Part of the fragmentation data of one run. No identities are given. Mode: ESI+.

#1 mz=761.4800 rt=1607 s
strong (>30%): 698.4082 716.4653
medium (5-30%): 184.0036 207.1462 410.2260 548.1743 576.6624 642.3862 660.3706 743.5311

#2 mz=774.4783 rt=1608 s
strong (>30%): 589.5398 756.5574
medium (5-30%): 184.0712 339.3018 390.3441 674.5990 714.5712 715.7512 716.5356 738.5673

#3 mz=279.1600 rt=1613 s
strong (>30%): 205.0304
medium (5-30%): 149.0495 219.1808 243.2104 261.1950
weak (<5%): 165.0683 167.0390 221.2087 223.0896 237.0729

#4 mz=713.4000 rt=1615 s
strong (>30%): 655.4570 668.4961 695.5360
medium (5-30%): 520.1626 615.5684 626.7242 653.6125 654.4884 696.6360 698.5396

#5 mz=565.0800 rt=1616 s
strong (>30%): 371.1003 547.4607
medium (5-30%): 393.3982 502.4874 520.5162 529.3074 546.5126 548.4846
weak (<5%): 477.1240 489.4258

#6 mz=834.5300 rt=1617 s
strong (>30%): 649.5260 747.4871
medium (5-30%): 207.8653 627.5391 736.6044 748.5021 790.5854 816.5841
weak (<5%): 355.1178 650.6080

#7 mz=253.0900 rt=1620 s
strong (>30%): 195.1476 210.9755 235.1753
medium (5-30%): 59.0654 193.2464 207.1662 217.2411 236.1281
weak (<5%): 97.1129 169.0819

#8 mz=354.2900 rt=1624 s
strong (>30%): 103.0466 175.0332 337.1817
medium (5-30%): 266.9419 336.3879
weak (<5%): 309.2371

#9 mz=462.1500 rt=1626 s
strong (>30%): 445.1176
medium (5-30%): 337.2951 399.2367 417.3299 443.3466 444.4144
weak (<5%): 332.2353 381.3004

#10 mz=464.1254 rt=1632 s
strong (>30%): 419.2107 445.4015 446.3758 447.0997
medium (5-30%): 123.1218 334.2660 401.2745 403.3201 404.3696 405.4859

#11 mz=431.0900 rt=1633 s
strong (>30%): 98.9843 343.0156 361.0261
medium (5-30%): 149.0449 208.9529 210.9498 341.0176 359.0286 360.0293 431.0868

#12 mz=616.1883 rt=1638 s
strong (>30%): 392.2397 597.5865 598.3978 599.5382 607.2366
medium (5-30%): 277.2324 553.4005 556.4567 558.3910 571.4218

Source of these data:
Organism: Mus musculus
MS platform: LTQ Orbitrap Velos
Material: lung
Time: 7 days
Method: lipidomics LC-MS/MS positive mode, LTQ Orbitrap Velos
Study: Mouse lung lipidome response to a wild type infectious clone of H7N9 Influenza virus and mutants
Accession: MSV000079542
